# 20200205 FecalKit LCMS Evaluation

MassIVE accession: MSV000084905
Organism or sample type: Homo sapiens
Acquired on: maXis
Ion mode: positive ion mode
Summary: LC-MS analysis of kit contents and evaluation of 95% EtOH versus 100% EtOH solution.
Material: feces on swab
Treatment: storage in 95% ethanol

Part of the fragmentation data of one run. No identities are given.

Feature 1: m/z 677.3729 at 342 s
| 266.1323 | 1 |
| 313.2019 | 1 |
| 343.2153 | 10 |
| 344.2181 | 3 |
| 347.6573 | 1 |
| 512.8183 | 1 |
| 515.3143 | 14 |
| 516.3193 | 4 |
| 674.3729 | 2 |
| 674.8658 | 2 |
| 675.3621 | 1 |
| 675.3854 | 1 |
| 675.4523 | 1 |
| 677.3726 | 100 |

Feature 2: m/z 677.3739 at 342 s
| 267.1299 | 1 |
| 343.2150 | 4 |
| 344.2174 | 1 |
| 512.3041 | 1 |
| 512.8091 | 1 |
| 515.3172 | 10 |
| 516.3234 | 2 |
| 593.3455 | 1 |
| 674.3622 | 4 |
| 674.8712 | 1 |
| 675.3544 | 1 |
| 675.4013 | 1 |
| 677.3727 | 100 |

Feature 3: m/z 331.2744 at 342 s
| 83.0542 | 24 |
| 85.0711 | 20 |
| 95.0563 | 18 |
| 97.0714 | 13 |
| 109.0726 | 22 |
| 111.0906 | 10 |
| 123.0933 | 7 |
| 221.2092 | 15 |
| 239.2218 | 61 |
| 240.2272 | 15 |
| 257.2354 | 13 |
| 313.2645 | 100 |
| 314.2647 | 13 |
| 315.2287 | 13 |

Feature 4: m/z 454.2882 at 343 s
| 154.9886 | 18 |
| 173.0014 | 9 |
| 216.0462 | 4 |
| 229.0302 | 10 |
| 282.2665 | 16 |
| 283.2738 | 4 |
| 313.2631 | 100 |
| 314.2655 | 18 |
| 315.2681 | 4 |
| 393.2337 | 12 |
| 394.2361 | 4 |
| 436.2769 | 27 |
| 437.2792 | 5 |
| 454.2872 | 46 |

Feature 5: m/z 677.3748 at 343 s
| 147.0562 | 1 |
| 180.0835 | 1 |
| 293.1227 | 1 |
| 343.2189 | 1 |
| 498.2568 | 1 |
| 515.3161 | 14 |
| 516.3170 | 4 |
| 517.3232 | 2 |
| 517.3699 | 1 |
| 647.9362 | 2 |
| 674.3654 | 2 |
| 674.8669 | 2 |
| 675.4268 | 1 |
| 677.3741 | 100 |

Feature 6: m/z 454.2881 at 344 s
| 154.9886 | 9 |
| 216.0456 | 6 |
| 229.0314 | 7 |
| 282.2671 | 9 |
| 313.2627 | 100 |
| 314.2668 | 22 |
| 315.2693 | 3 |
| 393.2316 | 8 |
| 436.2772 | 24 |
| 437.2788 | 7 |
| 454.2879 | 43 |

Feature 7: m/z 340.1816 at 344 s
| 112.0483 | 22 |
| 131.0234 | 27 |
| 133.0779 | 5 |
| 138.0679 | 7 |
| 150.0670 | 6 |
| 152.0828 | 6 |
| 161.0361 | 12 |
| 162.0390 | 5 |
| 164.0866 | 8 |
| 179.1112 | 12 |
| 189.1445 | 7 |
| 275.0794 | 5 |
| 338.2969 | 17 |
| 340.1829 | 100 |

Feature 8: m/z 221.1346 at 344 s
| 121.0741 | 10 |
| 141.0964 | 10 |
| 161.1094 | 12 |
| 163.1296 | 12 |
| 165.0431 | 10 |
| 179.0902 | 13 |
| 180.0138 | 10 |
| 181.0344 | 21 |
| 197.9631 | 12 |
| 199.0925 | 10 |
| 203.1227 | 13 |
| 203.1647 | 12 |
| 213.0576 | 11 |
| 221.1380 | 100 |

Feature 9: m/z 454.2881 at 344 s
| 154.9872 | 9 |
| 173.0010 | 3 |
| 216.0474 | 5 |
| 282.2657 | 10 |
| 313.2628 | 100 |
| 314.2660 | 20 |
| 393.2347 | 11 |
| 436.2775 | 25 |
| 437.2784 | 4 |
| 454.2883 | 48 |

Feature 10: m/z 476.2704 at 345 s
| 119.0610 | 7 |
| 131.0583 | 6 |
| 165.0673 | 11 |
| 181.0641 | 5 |
| 313.2646 | 19 |
| 355.2155 | 5 |
| 415.2179 | 9 |
| 416.2145 | 5 |
| 433.2278 | 53 |
| 434.2282 | 14 |
| 449.1899 | 5 |
| 473.3103 | 5 |
| 473.3458 | 5 |
| 476.2711 | 100 |

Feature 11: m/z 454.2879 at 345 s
| 98.9558 | 3 |
| 154.9886 | 13 |
| 173.0017 | 4 |
| 216.0461 | 6 |
| 229.0317 | 8 |
| 282.2665 | 9 |
| 313.2632 | 100 |
| 314.2664 | 19 |
| 393.2336 | 8 |
| 436.2790 | 33 |
| 437.2774 | 5 |
| 454.2877 | 50 |

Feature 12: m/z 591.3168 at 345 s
| 168.0811 | 4 |
| 180.0817 | 37 |
| 181.0828 | 4 |
| 212.1122 | 5 |
| 257.1105 | 4 |
| 271.1272 | 15 |
| 272.1367 | 3 |
| 293.1700 | 3 |
| 299.1286 | 100 |
| 300.1314 | 21 |
| 305.1729 | 11 |
| 588.3642 | 3 |
| 589.3695 | 3 |
| 591.3187 | 9 |

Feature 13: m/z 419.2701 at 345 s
| 161.1110 | 2 |
| 177.1437 | 2 |
| 180.0912 | 2 |
| 181.1384 | 2 |
| 219.1808 | 2 |
| 265.1200 | 2 |
| 273.2120 | 3 |
| 341.2428 | 3 |
| 383.3282 | 2 |
| 399.3159 | 5 |
| 400.3263 | 2 |
| 417.2546 | 45 |
| 417.3651 | 2 |
| 419.2714 | 100 |

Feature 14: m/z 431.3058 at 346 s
| 106.0219 | 40 |
| 145.0359 | 21 |
| 163.0496 | 16 |
| 227.1670 | 8 |
| 251.2218 | 8 |
| 269.1781 | 8 |
| 280.2501 | 9 |
| 287.1907 | 13 |
| 298.2624 | 11 |
| 326.2585 | 100 |
| 327.2608 | 21 |
| 413.2949 | 61 |
| 414.2996 | 22 |
| 431.3070 | 16 |

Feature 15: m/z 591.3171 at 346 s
| 97.0728 | 4 |
| 180.0812 | 41 |
| 181.0857 | 5 |
| 198.0968 | 4 |
| 211.1068 | 4 |
| 212.1154 | 5 |
| 271.1268 | 6 |
| 299.1279 | 100 |
| 300.1310 | 16 |
| 305.1749 | 10 |
| 306.1796 | 4 |
| 345.1741 | 4 |
| 470.2630 | 6 |
| 533.3584 | 7 |

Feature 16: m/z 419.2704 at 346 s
| 95.0561 | 1 |
| 164.1293 | 1 |
| 312.2368 | 1 |
| 359.2497 | 3 |
| 360.2498 | 1 |
| 361.1694 | 1 |
| 399.3250 | 2 |
| 400.3180 | 1 |
| 401.3314 | 1 |
| 417.1569 | 1 |
| 417.2525 | 11 |
| 417.3305 | 2 |
| 417.7414 | 1 |
| 419.2701 | 100 |

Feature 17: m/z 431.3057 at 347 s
| 106.0215 | 45 |
| 116.0057 | 11 |
| 145.0379 | 35 |
| 163.0494 | 11 |
| 187.0567 | 8 |
| 191.0896 | 12 |
| 298.2615 | 11 |
| 326.2604 | 100 |
| 327.2595 | 17 |
| 413.2971 | 79 |
| 414.3023 | 19 |
| 429.2887 | 10 |
| 429.3288 | 12 |
| 431.3070 | 17 |

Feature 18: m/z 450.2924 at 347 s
| 121.0447 | 9 |
| 128.0066 | 9 |
| 154.9872 | 11 |
| 167.0850 | 8 |
| 278.2726 | 23 |
| 279.2774 | 15 |
| 282.2659 | 8 |
| 296.2753 | 8 |
| 313.2607 | 63 |
| 366.2556 | 14 |
| 376.2554 | 9 |
| 432.2835 | 8 |
| 436.2823 | 15 |
| 450.2934 | 100 |

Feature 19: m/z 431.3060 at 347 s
| 106.0229 | 31 |
| 145.0382 | 23 |
| 149.1080 | 8 |
| 151.0506 | 8 |
| 163.0498 | 23 |
| 191.0882 | 8 |
| 280.2512 | 16 |
| 298.2634 | 10 |
| 326.2593 | 100 |
| 327.2650 | 10 |
| 395.2858 | 9 |
| 413.2974 | 80 |
| 414.2944 | 20 |
| 431.3008 | 8 |

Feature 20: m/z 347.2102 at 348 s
| 98.0739 | 8 |
| 133.0500 | 9 |
| 153.1408 | 8 |
| 179.1207 | 17 |
| 189.1066 | 7 |
| 196.0270 | 9 |
| 201.1430 | 7 |
| 210.0298 | 12 |
| 226.1057 | 7 |
| 269.0807 | 9 |
| 294.1724 | 8 |
| 345.2271 | 32 |
| 345.3112 | 14 |
| 347.2085 | 100 |

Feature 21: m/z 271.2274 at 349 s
| 109.0737 | 13 |
| 119.0591 | 12 |
| 121.0769 | 10 |
| 135.0908 | 10 |
| 147.0928 | 7 |
| 149.1096 | 8 |
| 159.0947 | 7 |
| 161.1104 | 8 |
| 163.1280 | 8 |
| 173.1120 | 8 |
| 175.1297 | 11 |
| 201.1455 | 8 |
| 215.1637 | 10 |
| 271.2295 | 100 |

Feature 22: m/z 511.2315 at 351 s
| 142.0020 | 14 |
| 377.1640 | 3 |
| 378.1697 | 4 |
| 379.1836 | 12 |
| 380.1868 | 4 |
| 392.1935 | 8 |
| 393.2008 | 17 |
| 394.2018 | 6 |
| 407.2184 | 5 |
| 438.1963 | 4 |
| 451.2127 | 4 |
| 452.2155 | 16 |
| 453.2171 | 5 |
| 511.2322 | 100 |

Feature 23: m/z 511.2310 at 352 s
| 142.0031 | 12 |
| 377.1712 | 2 |
| 378.1759 | 5 |
| 379.1807 | 7 |
| 380.1785 | 2 |
| 393.1996 | 8 |
| 394.2027 | 3 |
| 407.2204 | 1 |
| 437.1913 | 4 |
| 438.2012 | 2 |
| 451.2112 | 4 |
| 452.2151 | 14 |
| 453.2219 | 3 |
| 511.2314 | 100 |

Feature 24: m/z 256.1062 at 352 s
| 189.0743 | 17 |
| 196.0810 | 50 |
| 197.0846 | 14 |
| 203.0907 | 18 |
| 205.0868 | 35 |
| 215.0902 | 69 |
| 216.0977 | 12 |
| 217.0876 | 21 |
| 224.0988 | 11 |
| 226.0927 | 100 |
| 227.0970 | 10 |
| 233.1003 | 7 |
| 238.0922 | 24 |
| 256.1054 | 22 |

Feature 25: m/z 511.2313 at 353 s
| 142.0030 | 15 |
| 364.1554 | 2 |
| 378.1740 | 5 |
| 379.1816 | 6 |
| 380.1850 | 3 |
| 392.1900 | 3 |
| 393.1978 | 8 |
| 394.2037 | 3 |
| 437.1877 | 4 |
| 438.1991 | 2 |
| 451.2027 | 5 |
| 452.2165 | 12 |
| 453.2166 | 5 |
| 511.2311 | 100 |

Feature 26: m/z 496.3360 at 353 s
| 86.0664 | 6 |
| 87.0679 | 3 |
| 104.0786 | 41 |
| 124.9731 | 6 |
| 135.0929 | 4 |
| 154.9897 | 7 |
| 184.0534 | 86 |
| 185.0576 | 4 |
| 229.0391 | 3 |
| 258.0909 | 4 |
| 478.3231 | 11 |
| 493.2337 | 5 |
| 494.3481 | 4 |
| 496.3332 | 100 |

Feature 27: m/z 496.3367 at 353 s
| 86.0655 | 3 |
| 104.0796 | 23 |
| 124.9747 | 7 |
| 166.0386 | 2 |
| 184.0538 | 52 |
| 185.0559 | 3 |
| 478.3241 | 5 |
| 496.3375 | 100 |

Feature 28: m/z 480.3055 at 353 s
| 145.0772 | 5 |
| 165.0662 | 10 |
| 223.1572 | 8 |
| 291.1602 | 7 |
| 339.2805 | 100 |
| 340.2812 | 14 |
| 425.3356 | 5 |
| 443.3463 | 8 |
| 462.2951 | 22 |
| 463.2911 | 5 |
| 477.2547 | 9 |
| 478.2774 | 5 |
| 478.3127 | 7 |
| 480.3044 | 42 |

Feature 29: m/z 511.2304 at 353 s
| 95.0571 | 3 |
| 142.0035 | 25 |
| 341.2827 | 3 |
| 378.1758 | 7 |
| 379.1791 | 6 |
| 392.1938 | 2 |
| 393.1989 | 6 |
| 407.2138 | 3 |
| 437.1913 | 3 |
| 451.2086 | 6 |
| 452.2153 | 11 |
| 453.2170 | 5 |
| 509.3264 | 3 |
| 511.2305 | 100 |

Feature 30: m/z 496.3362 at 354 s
| 104.0793 | 24 |
| 105.0806 | 2 |
| 124.9738 | 4 |
| 166.0411 | 2 |
| 184.0542 | 48 |
| 185.0565 | 4 |
| 313.2620 | 2 |
| 478.3262 | 6 |
| 479.3270 | 2 |
| 496.3371 | 100 |

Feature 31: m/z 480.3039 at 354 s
| 165.0730 | 10 |
| 205.1053 | 9 |
| 308.2835 | 16 |
| 309.2823 | 9 |
| 339.2773 | 100 |
| 340.2838 | 26 |
| 419.2542 | 12 |
| 425.3363 | 18 |
| 443.3262 | 10 |
| 443.3512 | 12 |
| 462.2952 | 21 |
| 477.2520 | 12 |
| 477.3000 | 11 |
| 480.3059 | 65 |

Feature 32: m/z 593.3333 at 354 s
| 180.0814 | 50 |
| 181.0870 | 6 |
| 193.1163 | 3 |
| 208.8330 | 4 |
| 257.1530 | 3 |
| 259.1308 | 4 |
| 273.1461 | 9 |
| 301.1425 | 100 |
| 302.1460 | 25 |
| 303.1565 | 4 |
| 305.1738 | 14 |
| 345.1707 | 4 |
| 470.2616 | 5 |
| 591.3280 | 6 |

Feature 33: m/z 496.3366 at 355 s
| 86.0663 | 2 |
| 104.0792 | 26 |
| 124.9737 | 4 |
| 154.9868 | 2 |
| 184.0538 | 53 |
| 185.0561 | 3 |
| 313.2645 | 3 |
| 478.3241 | 6 |
| 479.3246 | 2 |
| 496.3378 | 100 |

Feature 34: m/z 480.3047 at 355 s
| 98.9544 | 8 |
| 165.0688 | 16 |
| 189.1105 | 8 |
| 216.0483 | 8 |
| 308.2812 | 15 |
| 339.2788 | 100 |
| 340.2847 | 36 |
| 375.2177 | 8 |
| 419.2370 | 9 |
| 443.3417 | 10 |
| 462.2873 | 19 |
| 477.2726 | 8 |
| 478.3174 | 16 |
| 480.3016 | 70 |

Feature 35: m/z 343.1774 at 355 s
| 107.0204 | 15 |
| 125.0919 | 9 |
| 149.0340 | 8 |
| 155.0729 | 13 |
| 163.0545 | 11 |
| 239.0606 | 10 |
| 243.1626 | 9 |
| 263.1215 | 10 |
| 264.2223 | 9 |
| 267.1556 | 9 |
| 284.2790 | 14 |
| 303.0113 | 9 |
| 303.0289 | 11 |
| 343.1767 | 100 |

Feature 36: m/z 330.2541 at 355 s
| 76.0065 | 99 |
| 77.0136 | 9 |
| 81.0375 | 16 |
| 83.0540 | 40 |
| 97.0358 | 17 |
| 121.0739 | 18 |
| 123.0545 | 9 |
| 219.1969 | 16 |
| 237.2064 | 23 |
| 310.3041 | 15 |
| 312.2427 | 100 |
| 313.2409 | 21 |
| 328.1899 | 10 |
| 330.2522 | 30 |

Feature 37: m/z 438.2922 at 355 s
| 109.0722 | 14 |
| 136.9069 | 12 |
| 160.0726 | 24 |
| 161.1112 | 13 |
| 193.0649 | 14 |
| 266.2688 | 87 |
| 267.2715 | 34 |
| 277.2027 | 42 |
| 284.2795 | 20 |
| 347.1699 | 12 |
| 376.0420 | 12 |
| 420.3028 | 13 |
| 435.3163 | 14 |
| 438.2934 | 100 |

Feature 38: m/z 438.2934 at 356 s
| 112.0525 | 26 |
| 147.0937 | 26 |
| 160.0747 | 49 |
| 165.0690 | 18 |
| 175.1265 | 21 |
| 177.1058 | 20 |
| 266.2699 | 79 |
| 267.2732 | 20 |
| 277.2032 | 43 |
| 284.2812 | 18 |
| 365.2659 | 17 |
| 420.2898 | 27 |
| 436.3324 | 19 |
| 438.2921 | 100 |

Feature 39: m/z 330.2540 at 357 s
| 76.0072 | 96 |
| 98.9609 | 8 |
| 109.0756 | 12 |
| 111.0888 | 7 |
| 121.0750 | 22 |
| 135.0245 | 8 |
| 135.0927 | 12 |
| 192.8615 | 8 |
| 237.1983 | 9 |
| 257.2376 | 7 |
| 312.2447 | 100 |
| 313.2433 | 25 |
| 328.3118 | 7 |
| 330.2535 | 31 |

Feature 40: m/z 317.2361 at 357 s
| 80.0285 | 24 |
| 83.0550 | 32 |
| 95.0581 | 25 |
| 99.0512 | 52 |
| 201.0195 | 36 |
| 225.1407 | 43 |
| 251.1756 | 38 |
| 295.1702 | 26 |
| 298.2449 | 29 |
| 306.1794 | 91 |
| 315.1337 | 30 |
| 315.1828 | 71 |
| 315.2388 | 29 |
| 317.2353 | 100 |

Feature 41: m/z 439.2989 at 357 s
| 133.0779 | 10 |
| 154.9887 | 11 |
| 158.0585 | 17 |
| 160.0756 | 100 |
| 161.0804 | 14 |
| 177.1045 | 13 |
| 181.0732 | 13 |
| 203.1605 | 21 |
| 231.1624 | 10 |
| 266.2714 | 28 |
| 267.2668 | 10 |
| 277.2023 | 22 |
| 284.2809 | 21 |
| 439.2951 | 25 |

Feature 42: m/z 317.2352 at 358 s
| 81.0011 | 18 |
| 99.0529 | 27 |
| 121.0380 | 26 |
| 121.0742 | 21 |
| 135.0905 | 22 |
| 165.1440 | 17 |
| 201.1508 | 22 |
| 215.1647 | 22 |
| 279.2211 | 19 |
| 298.2957 | 42 |
| 306.6825 | 22 |
| 315.1808 | 40 |
| 315.2419 | 19 |
| 317.2391 | 100 |

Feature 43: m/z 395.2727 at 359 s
| 81.0382 | 8 |
| 95.0560 | 7 |
| 109.0725 | 8 |
| 121.0765 | 8 |
| 127.0864 | 8 |
| 135.0904 | 7 |
| 143.0617 | 8 |
| 149.1084 | 7 |
| 153.1016 | 10 |
| 203.1256 | 7 |
| 317.2360 | 100 |
| 318.2402 | 23 |
| 353.1941 | 7 |
| 371.1998 | 12 |

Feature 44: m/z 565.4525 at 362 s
| 121.0764 | 6 |
| 135.0925 | 13 |
| 149.1105 | 9 |
| 163.1273 | 8 |
| 177.1453 | 5 |
| 181.1026 | 5 |
| 191.1618 | 5 |
| 195.1213 | 5 |
| 245.2122 | 5 |
| 249.1682 | 5 |
| 323.2640 | 11 |
| 341.2750 | 17 |
| 359.2860 | 100 |
| 360.2892 | 27 |

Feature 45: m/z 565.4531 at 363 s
| 135.0930 | 13 |
| 149.1095 | 18 |
| 177.1438 | 8 |
| 188.0506 | 24 |
| 195.1210 | 10 |
| 205.0793 | 20 |
| 249.1705 | 12 |
| 323.2605 | 22 |
| 341.2748 | 24 |
| 359.2853 | 100 |
| 360.2915 | 34 |
| 545.3737 | 14 |
| 546.3711 | 10 |
| 563.3803 | 13 |

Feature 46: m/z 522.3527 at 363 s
| 86.0656 | 4 |
| 104.0793 | 31 |
| 124.9763 | 11 |
| 184.0544 | 93 |
| 185.0570 | 5 |
| 339.2758 | 3 |
| 504.3404 | 10 |
| 506.3535 | 3 |
| 519.3096 | 3 |
| 522.3522 | 100 |

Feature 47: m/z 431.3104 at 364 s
| 121.0389 | 5 |
| 135.0915 | 5 |
| 139.0522 | 19 |
| 145.0776 | 5 |
| 149.0747 | 6 |
| 149.1079 | 7 |
| 157.0789 | 8 |
| 225.1477 | 5 |
| 251.1623 | 13 |
| 269.1765 | 19 |
| 270.1797 | 5 |
| 287.1891 | 71 |
| 288.1899 | 11 |
| 431.3101 | 100 |

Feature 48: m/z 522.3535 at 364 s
| 104.0785 | 33 |
| 124.9750 | 6 |
| 141.0400 | 2 |
| 184.0538 | 75 |
| 185.0570 | 2 |
| 239.1185 | 6 |
| 257.1309 | 4 |
| 275.1397 | 7 |
| 439.3089 | 3 |
| 504.3409 | 4 |
| 519.3511 | 2 |
| 520.3329 | 3 |
| 522.3533 | 100 |

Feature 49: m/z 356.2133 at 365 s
| 109.0733 | 14 |
| 121.0750 | 17 |
| 131.0249 | 11 |
| 135.0200 | 100 |
| 135.0927 | 69 |
| 136.0226 | 13 |
| 147.0926 | 13 |
| 149.1102 | 30 |
| 159.0927 | 13 |
| 163.1274 | 13 |
| 249.1723 | 12 |
| 255.1229 | 34 |
| 257.1288 | 12 |
| 356.2122 | 72 |

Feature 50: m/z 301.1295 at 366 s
| 131.0585 | 2 |
| 132.0237 | 2 |
| 148.0292 | 2 |
| 169.0769 | 2 |
| 173.1018 | 2 |
| 187.2056 | 2 |
| 213.1517 | 2 |
| 219.1186 | 2 |
| 249.0651 | 2 |
| 275.1493 | 2 |
| 281.1178 | 2 |
| 299.2698 | 3 |
| 299.3408 | 5 |
| 301.1294 | 100 |

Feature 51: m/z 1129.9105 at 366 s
| 149.1096 | 5 |
| 163.1269 | 5 |
| 195.1192 | 6 |
| 209.1357 | 4 |
| 249.1698 | 5 |
| 263.1860 | 4 |
| 323.2631 | 7 |
| 341.2743 | 15 |
| 342.2778 | 4 |
| 359.2859 | 100 |
| 360.2892 | 27 |
| 735.5956 | 7 |
| 753.6069 | 26 |
| 754.6100 | 14 |

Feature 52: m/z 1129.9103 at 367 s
| 149.1094 | 5 |
| 163.1266 | 5 |
| 195.1191 | 6 |
| 249.1700 | 5 |
| 263.1866 | 5 |
| 323.2628 | 8 |
| 341.2745 | 15 |
| 359.2863 | 100 |
| 360.2895 | 33 |
| 735.5964 | 10 |
| 736.5999 | 5 |
| 753.6071 | 32 |
| 754.6108 | 20 |
| 755.6141 | 6 |

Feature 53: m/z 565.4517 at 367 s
| 121.0756 | 6 |
| 135.0926 | 14 |
| 149.1095 | 10 |
| 163.1261 | 7 |
| 181.1029 | 6 |
| 189.1451 | 6 |
| 195.1199 | 8 |
| 223.1531 | 5 |
| 249.1710 | 5 |
| 263.1877 | 5 |
| 323.2644 | 8 |
| 341.2752 | 12 |
| 359.2864 | 100 |
| 360.2903 | 22 |

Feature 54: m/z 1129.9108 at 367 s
| 149.1095 | 5 |
| 163.1266 | 5 |
| 195.1190 | 6 |
| 249.1699 | 5 |
| 263.1866 | 5 |
| 323.2626 | 8 |
| 341.2741 | 15 |
| 359.2861 | 100 |
| 360.2895 | 33 |
| 735.5959 | 11 |
| 736.5987 | 6 |
| 753.6071 | 33 |
| 754.6105 | 21 |
| 755.6132 | 6 |

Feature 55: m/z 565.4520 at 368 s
| 135.0933 | 7 |
| 149.1099 | 11 |
| 163.1267 | 8 |
| 177.1443 | 6 |
| 191.1603 | 4 |
| 195.1186 | 6 |
| 209.1366 | 4 |
| 223.1546 | 5 |
| 249.1697 | 9 |
| 277.2054 | 4 |
| 323.2632 | 8 |
| 341.2744 | 13 |
| 359.2862 | 100 |
| 360.2893 | 25 |

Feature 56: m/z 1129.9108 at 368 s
| 149.1097 | 3 |
| 163.1267 | 3 |
| 195.1194 | 4 |
| 249.1697 | 4 |
| 263.1865 | 3 |
| 323.2626 | 6 |
| 341.2742 | 12 |
| 359.2862 | 100 |
| 360.2895 | 25 |
| 735.5954 | 12 |
| 736.6003 | 6 |
| 753.6073 | 43 |
| 754.6102 | 25 |
| 755.6127 | 7 |

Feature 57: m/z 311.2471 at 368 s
| 81.0385 | 94 |
| 83.0537 | 17 |
| 93.0400 | 21 |
| 95.0559 | 100 |
| 97.0728 | 15 |
| 109.0737 | 53 |
| 121.0761 | 64 |
| 122.0775 | 11 |
| 123.0902 | 14 |
| 135.0932 | 41 |
| 137.1086 | 16 |
| 151.1268 | 25 |
| 233.2101 | 11 |
| 251.2182 | 9 |

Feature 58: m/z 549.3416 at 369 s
| 180.0819 | 11 |
| 199.1048 | 3 |
| 229.1535 | 10 |
| 257.1509 | 100 |
| 258.1537 | 19 |
| 305.1744 | 5 |
| 549.3434 | 12 |

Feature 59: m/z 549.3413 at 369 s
| 180.0822 | 12 |
| 229.1538 | 9 |
| 257.1506 | 100 |
| 258.1546 | 18 |
| 305.1762 | 5 |
| 549.3417 | 12 |

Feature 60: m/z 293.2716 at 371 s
| 81.0384 | 99 |
| 83.0535 | 24 |
| 95.0555 | 60 |
| 109.0740 | 71 |
| 113.0328 | 100 |
| 114.0381 | 22 |
| 123.0907 | 38 |
| 149.1090 | 31 |
| 151.1244 | 27 |
| 165.1432 | 34 |
| 179.1593 | 31 |
| 191.1612 | 24 |
| 254.1087 | 24 |
| 275.2662 | 39 |

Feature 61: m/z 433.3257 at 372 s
| 145.0777 | 7 |
| 151.0526 | 12 |
| 161.1111 | 18 |
| 173.1103 | 9 |
| 223.0397 | 6 |
| 253.1824 | 16 |
| 255.1962 | 30 |
| 271.1930 | 29 |
| 273.2090 | 28 |
| 274.2120 | 8 |
| 289.2038 | 33 |
| 415.3158 | 14 |
| 416.3188 | 9 |
| 433.3242 | 100 |

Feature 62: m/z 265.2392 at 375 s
| 95.0564 | 23 |
| 97.0711 | 34 |
| 111.0864 | 19 |
| 135.0904 | 46 |
| 151.1280 | 15 |
| 169.0233 | 12 |
| 223.0724 | 12 |
| 224.1209 | 13 |
| 235.1318 | 18 |
| 244.1412 | 27 |
| 247.2290 | 98 |
| 248.2327 | 13 |
| 254.2307 | 13 |
| 265.2379 | 100 |

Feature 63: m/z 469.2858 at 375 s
| 75.0114 | 9 |
| 97.0735 | 8 |
| 98.9557 | 22 |
| 109.0759 | 4 |
| 111.0896 | 5 |
| 140.0459 | 5 |
| 154.9887 | 100 |
| 155.9929 | 8 |
| 173.0009 | 24 |
| 229.0314 | 62 |
| 351.2331 | 4 |
| 395.2429 | 8 |
| 466.2925 | 4 |
| 467.3117 | 14 |

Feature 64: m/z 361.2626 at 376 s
| 81.0032 | 2 |
| 81.0389 | 3 |
| 84.0206 | 2 |
| 135.0953 | 2 |
| 161.1134 | 1 |
| 163.1290 | 2 |
| 181.1091 | 1 |
| 201.1098 | 2 |
| 247.2240 | 2 |
| 323.2639 | 3 |
| 341.2456 | 2 |
| 359.2480 | 12 |
| 359.2844 | 5 |
| 361.2634 | 100 |

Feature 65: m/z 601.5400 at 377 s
| 135.0923 | 4 |
| 139.0878 | 4 |
| 149.1096 | 4 |
| 153.1051 | 3 |
| 163.1263 | 3 |
| 247.2275 | 13 |
| 265.2391 | 25 |
| 266.2428 | 4 |
| 283.2510 | 100 |
| 284.2544 | 22 |

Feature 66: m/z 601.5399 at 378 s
| 121.0751 | 3 |
| 135.0924 | 5 |
| 139.0877 | 4 |
| 149.1095 | 5 |
| 153.1050 | 4 |
| 163.1266 | 4 |
| 167.1223 | 4 |
| 177.1434 | 3 |
| 185.1343 | 3 |
| 247.2271 | 15 |
| 265.2392 | 29 |
| 266.2431 | 6 |
| 283.2512 | 100 |
| 284.2547 | 22 |

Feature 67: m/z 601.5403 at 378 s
| 135.0925 | 4 |
| 139.0881 | 3 |
| 149.1098 | 5 |
| 153.1050 | 3 |
| 163.1268 | 3 |
| 167.1223 | 3 |
| 177.1437 | 3 |
| 247.2275 | 13 |
| 265.2393 | 25 |
| 266.2431 | 4 |
| 283.2513 | 100 |
| 284.2545 | 23 |

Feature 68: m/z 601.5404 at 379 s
| 85.0705 | 3 |
| 135.0932 | 3 |
| 149.1089 | 4 |
| 163.1270 | 4 |
| 247.2276 | 12 |
| 265.2390 | 22 |
| 266.2426 | 4 |
| 283.2507 | 100 |
| 284.2545 | 20 |

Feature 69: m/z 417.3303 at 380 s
| 97.0716 | 3 |
| 123.0910 | 3 |
| 137.0359 | 55 |
| 138.0392 | 5 |
| 163.0526 | 4 |
| 177.0704 | 10 |
| 189.0744 | 2 |
| 191.0891 | 4 |
| 203.0905 | 4 |
| 205.1032 | 2 |
| 207.0842 | 12 |
| 217.1064 | 5 |
| 399.3150 | 6 |
| 417.3299 | 100 |

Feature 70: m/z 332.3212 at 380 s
| 91.0245 | 16 |
| 92.0270 | 1 |
| 117.0424 | 1 |
| 119.0590 | 28 |
| 120.0627 | 1 |
| 123.0884 | 1 |
| 212.2206 | 5 |
| 213.2178 | 1 |
| 214.2394 | 1 |
| 240.2529 | 24 |
| 241.2595 | 3 |
| 271.0662 | 1 |
| 330.3307 | 1 |
| 332.3217 | 100 |

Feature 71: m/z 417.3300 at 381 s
| 123.0913 | 4 |
| 137.0353 | 70 |
| 138.0388 | 5 |
| 163.0520 | 3 |
| 177.0710 | 5 |
| 189.0688 | 3 |
| 191.0865 | 3 |
| 203.0884 | 4 |
| 207.0839 | 14 |
| 217.1067 | 3 |
| 399.3170 | 6 |
| 417.3309 | 100 |

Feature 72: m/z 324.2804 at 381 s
| 81.0382 | 7 |
| 83.0532 | 6 |
| 93.0371 | 5 |
| 150.1139 | 5 |
| 155.1164 | 6 |
| 178.1335 | 5 |
| 207.1086 | 5 |
| 226.0932 | 6 |
| 263.2266 | 11 |
| 279.1320 | 5 |
| 287.1495 | 5 |
| 307.2504 | 14 |
| 322.2359 | 20 |
| 324.2769 | 100 |

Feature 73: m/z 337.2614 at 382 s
| 81.0377 | 1 |
| 109.0726 | 2 |
| 125.0663 | 2 |
| 135.0989 | 2 |
| 156.9446 | 1 |
| 169.0488 | 1 |
| 219.1924 | 1 |
| 265.1398 | 1 |
| 268.2836 | 11 |
| 313.6859 | 2 |
| 319.2681 | 1 |
| 334.7746 | 1 |
| 335.2052 | 2 |
| 337.2607 | 100 |

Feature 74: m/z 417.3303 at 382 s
| 107.0578 | 4 |
| 133.0763 | 7 |
| 137.0351 | 52 |
| 138.0392 | 10 |
| 177.0687 | 7 |
| 191.0878 | 7 |
| 203.1583 | 4 |
| 207.0824 | 10 |
| 208.0898 | 4 |
| 321.2011 | 4 |
| 399.3253 | 6 |
| 415.3253 | 5 |
| 415.3614 | 4 |
| 417.3305 | 100 |

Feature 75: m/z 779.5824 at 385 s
| 359.2466 | 100 |
| 360.2497 | 23 |
| 443.3073 | 56 |
| 444.3107 | 17 |

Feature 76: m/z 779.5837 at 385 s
| 359.2474 | 100 |
| 360.2508 | 23 |
| 443.3081 | 57 |
| 444.3110 | 16 |

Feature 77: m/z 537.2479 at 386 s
| 142.0018 | 1 |
| 390.1711 | 2 |
| 405.2018 | 6 |
| 406.2089 | 2 |
| 419.2130 | 5 |
| 420.2182 | 3 |
| 463.2048 | 4 |
| 464.2138 | 3 |
| 477.2215 | 3 |
| 478.2304 | 13 |
| 479.2371 | 4 |
| 535.3156 | 1 |
| 535.3752 | 1 |
| 537.2480 | 100 |

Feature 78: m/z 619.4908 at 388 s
| 321.2301 | 100 |
| 322.2335 | 18 |

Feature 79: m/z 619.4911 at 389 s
| 321.2299 | 100 |
| 322.2335 | 19 |

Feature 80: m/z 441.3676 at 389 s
| 95.0556 | 25 |
| 111.0532 | 22 |
| 133.0765 | 24 |
| 135.0924 | 27 |
| 161.1092 | 24 |
| 163.1254 | 26 |
| 165.0698 | 98 |
| 175.1276 | 19 |
| 189.1432 | 19 |
| 203.1633 | 23 |
| 215.1627 | 19 |
| 423.3571 | 77 |
| 424.3581 | 22 |
| 441.3677 | 100 |

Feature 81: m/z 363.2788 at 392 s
| 97.0746 | 1 |
| 109.0721 | 1 |
| 110.0467 | 1 |
| 193.1030 | 1 |
| 197.0232 | 1 |
| 214.1238 | 1 |
| 267.0653 | 1 |
| 294.3052 | 2 |
| 303.2729 | 1 |
| 321.2105 | 1 |
| 360.7770 | 1 |
| 361.2702 | 2 |
| 361.7756 | 1 |
| 363.2782 | 100 |

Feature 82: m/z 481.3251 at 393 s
| 119.0581 | 3 |
| 154.9905 | 7 |
| 165.0718 | 15 |
| 204.7924 | 3 |
| 227.1124 | 3 |
| 229.0323 | 6 |
| 313.2278 | 3 |
| 317.2425 | 3 |
| 333.2678 | 3 |
| 427.3471 | 3 |
| 445.3388 | 3 |
| 479.2791 | 6 |
| 479.3131 | 5 |
| 481.3259 | 100 |

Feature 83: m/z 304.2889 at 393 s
| 80.0179 | 10 |
| 81.0219 | 1 |
| 95.0562 | 1 |
| 304.2887 | 100 |

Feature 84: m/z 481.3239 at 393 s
| 135.1001 | 4 |
| 155.1620 | 3 |
| 165.0683 | 6 |
| 207.1672 | 3 |
| 317.2380 | 8 |
| 333.2710 | 6 |
| 397.2705 | 3 |
| 403.3474 | 3 |
| 445.3268 | 6 |
| 463.3357 | 5 |
| 465.3559 | 5 |
| 479.2936 | 4 |
| 479.3490 | 5 |
| 481.3244 | 100 |

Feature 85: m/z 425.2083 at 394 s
| 107.0578 | 3 |
| 123.0139 | 3 |
| 123.0932 | 4 |
| 133.0776 | 4 |
| 135.0909 | 3 |
| 149.0729 | 3 |
| 183.0209 | 5 |
| 281.1298 | 4 |
| 299.2427 | 4 |
| 324.3171 | 33 |
| 325.3177 | 5 |
| 387.2307 | 5 |
| 410.2963 | 5 |
| 425.2083 | 100 |

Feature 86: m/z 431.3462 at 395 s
| 83.0525 | 3 |
| 134.0052 | 7 |
| 151.0528 | 100 |
| 152.0553 | 8 |
| 175.0895 | 7 |
| 191.0884 | 12 |
| 205.1022 | 7 |
| 217.1091 | 4 |
| 231.1243 | 9 |
| 299.1752 | 3 |
| 326.3253 | 4 |
| 413.3327 | 8 |
| 429.3604 | 3 |
| 431.3469 | 69 |

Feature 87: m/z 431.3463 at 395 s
| 83.0538 | 3 |
| 123.0550 | 3 |
| 151.0526 | 73 |
| 152.0567 | 5 |
| 177.0711 | 5 |
| 191.0878 | 7 |
| 203.0901 | 3 |
| 205.1040 | 4 |
| 217.1065 | 6 |
| 221.1007 | 9 |
| 231.1206 | 3 |
| 293.2735 | 2 |
| 413.3346 | 6 |
| 431.3469 | 100 |

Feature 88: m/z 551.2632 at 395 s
| 393.1982 | 6 |
| 407.2142 | 6 |
| 408.2206 | 4 |
| 421.2003 | 4 |
| 435.2106 | 6 |
| 436.2135 | 3 |
| 449.2318 | 3 |
| 451.2405 | 7 |
| 495.2720 | 5 |
| 508.2452 | 3 |
| 523.2676 | 25 |
| 524.2693 | 9 |
| 536.2398 | 3 |
| 551.2639 | 100 |

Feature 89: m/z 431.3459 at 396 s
| 123.0550 | 3 |
| 151.0526 | 69 |
| 152.0553 | 6 |
| 177.0708 | 5 |
| 191.0881 | 8 |
| 203.0895 | 6 |
| 205.1022 | 3 |
| 217.1069 | 4 |
| 221.1003 | 10 |
| 231.1217 | 3 |
| 293.2715 | 3 |
| 413.3363 | 6 |
| 414.3364 | 3 |
| 431.3469 | 100 |

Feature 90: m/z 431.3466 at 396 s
| 97.0706 | 3 |
| 151.0528 | 65 |
| 152.0558 | 7 |
| 177.0707 | 4 |
| 191.0877 | 6 |
| 203.0902 | 3 |
| 205.1054 | 3 |
| 217.1051 | 3 |
| 221.1014 | 7 |
| 413.3362 | 8 |
| 431.3463 | 100 |

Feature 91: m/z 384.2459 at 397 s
| 86.0661 | 8 |
| 123.0204 | 3 |
| 131.0250 | 12 |
| 135.0190 | 53 |
| 137.0301 | 3 |
| 145.0389 | 3 |
| 161.0396 | 5 |
| 175.0548 | 4 |
| 283.1566 | 11 |
| 285.1755 | 3 |
| 322.2954 | 3 |
| 335.1519 | 3 |
| 382.2541 | 4 |
| 384.2457 | 100 |
